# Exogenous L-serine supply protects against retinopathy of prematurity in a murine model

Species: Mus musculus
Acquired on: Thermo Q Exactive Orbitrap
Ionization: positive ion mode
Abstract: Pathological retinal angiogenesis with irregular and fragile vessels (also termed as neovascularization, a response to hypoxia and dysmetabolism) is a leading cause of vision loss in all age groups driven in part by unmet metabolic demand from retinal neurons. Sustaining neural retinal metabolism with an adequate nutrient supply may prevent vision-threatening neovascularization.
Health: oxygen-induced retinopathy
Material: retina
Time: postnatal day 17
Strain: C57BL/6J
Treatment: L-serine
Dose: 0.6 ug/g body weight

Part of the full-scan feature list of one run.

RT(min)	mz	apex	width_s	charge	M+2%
12.88	431.1178	3.7e4	6	-	-
12.88	144.9502	3.0e4	25	-	-
12.88	195.0021	2.5e4	11	-	-
12.88	127.0388	2.3e4	11	-	-
12.90	132.1034	2.0e5	14	-	-
12.90	198.0517	1.7e5	11	-	-
12.90	238.0440	1.4e5	10	-	-
12.90	238.0370	1.1e5	10	-	-
12.90	118.0840	1.1e5	7	-	-
12.90	294.0393	3.1e4	7	-	-
12.90	190.0603	2.3e4	34	-	-
12.90	252.1071	2.1e4	11	-	-
12.93	120.0110	1.4e5	57	-	-
12.93	176.9608	1.3e5	11	-	-
12.93	197.9876	4.0e4	32	-	-
12.95	198.9426	2.7e4	18	-	-
12.95	358.1206	2.2e4	7	-	-
12.95	161.1045	2.1e4	7	-	-
12.97	336.1389	1.1e5	10	1	-
12.97	121.9661	1.0e5	56	-	-
12.97	192.0317	4.3e4	16	-	-
12.97	508.0011	3.1e4	10	-	-
12.97	204.0858	2.8e4	16	-	-
12.97	162.0754	2.7e4	8	-	-
12.97	291.0703	2.3e4	14	-	-
12.99	248.0754	1.2e5	7	-	-
12.99	161.1298	1.0e5	16	1	-
12.99	308.0899	4.1e4	20	-	-
12.99	360.1486	4.1e4	8	-	-
12.99	338.0752	3.9e4	8	-	-
12.99	223.0443	3.7e4	41	-	-
12.99	146.0809	3.7e4	14	-	-
12.99	329.0038	3.0e4	5	-	-
12.99	357.0806	2.3e4	5	-	-
13.02	241.1285	2.2e5	12	1	-
13.02	164.0076	2.1e5	32	-	-
13.02	220.0027	1.6e5	15	-	-
13.02	103.9555	9.4e4	16	-	-
13.02	131.0814	9.1e4	9	-	-
13.02	101.0600	8.1e4	15	-	-
13.02	482.1964	3.1e4	7	-	-
13.02	250.9868	3.1e4	15	-	-
13.02	172.0961	2.8e4	30	-	-
13.02	268.1029	2.6e4	11	-	-
13.04	130.0609	1.3e5	9	-	-
13.04	142.0561	5.4e4	14	-	-
13.06	84.0560	3.2e4	9	-	-
13.08	116.0706	2.2e5	18	-	-
13.08	244.0391	7.8e4	14	-	-
13.08	367.0473	7.1e4	11	-	-
13.08	243.0254	2.8e4	10	-	-
13.11	424.0629	2.1e5	12	-	-
13.11	104.0891	2.0e5	7	-	-
13.11	70.0657	1.7e5	10	-	-
13.11	115.0865	1.3e5	10	-	-
13.11	114.0549	1.0e5	10	-	-
13.11	466.0192	8.1e4	15	-	-
13.11	86.0740	6.9e4	6	-	-
13.11	565.0822	6.2e4	10	-	-
13.11	177.0992	5.9e4	8	-	-
13.11	133.0968	4.1e4	8	-	-
13.11	142.0574	3.6e4	12	-	-
13.11	141.0654	3.6e4	8	-	-
13.11	446.0450	2.9e4	19	-	-
13.11	545.9867	2.6e4	4	-	-
13.11	319.1182	2.3e4	26	-	-
13.11	96.0811	2.2e4	21	-	-
13.11	706.0998	2.1e4	8	-	-
13.13	343.0110	1.4e5	23	-	-
13.13	372.5433	9.3e4	7	-	-
13.13	213.1224	5.1e4	27	-	-
13.13	128.0703	5.1e4	15	-	-
13.13	88.0634	4.5e4	12	-	-
13.13	116.0635	3.2e4	25	-	-
13.13	103.0756	3.0e4	8	-	-
13.13	355.0174	2.8e4	7	-	-
13.13	419.3139	2.3e4	7	-	-
13.15	744.0802	1.1e5	7	-	-
13.15	84.6818	5.6e4	15	-	-
13.15	78.3584	5.3e4	13	-	-
13.15	176.1440	5.3e4	12	-	-
13.15	69.8938	4.1e4	11	-	-
13.15	589.0276	3.4e4	12	-	-
13.15	198.1228	2.6e4	15	-	-
13.15	67.6147	2.3e4	12	-	-
13.18	245.0887	1.6e5	12	-	-
13.18	305.0262	1.1e5	24	-	-
13.18	389.1307	7.8e4	12	-	-
13.18	198.0840	7.8e4	12	-	-
13.18	271.1309	7.4e4	13	-	-
13.18	159.1117	5.0e4	7	-	-
13.18	133.9964	4.7e4	13	-	-
13.18	100.6468	4.3e4	14	-	-
13.18	97.0763	3.8e4	31	-	-
13.18	78.3593	3.0e4	16	-	-
13.18	279.5768	2.6e4	24	-	-
13.18	82.1294	2.6e4	11	-	-
13.18	69.8677	2.6e4	9	-	-
13.18	167.9899	2.4e4	11	-	-
13.18	69.0111	2.3e4	18	-	-
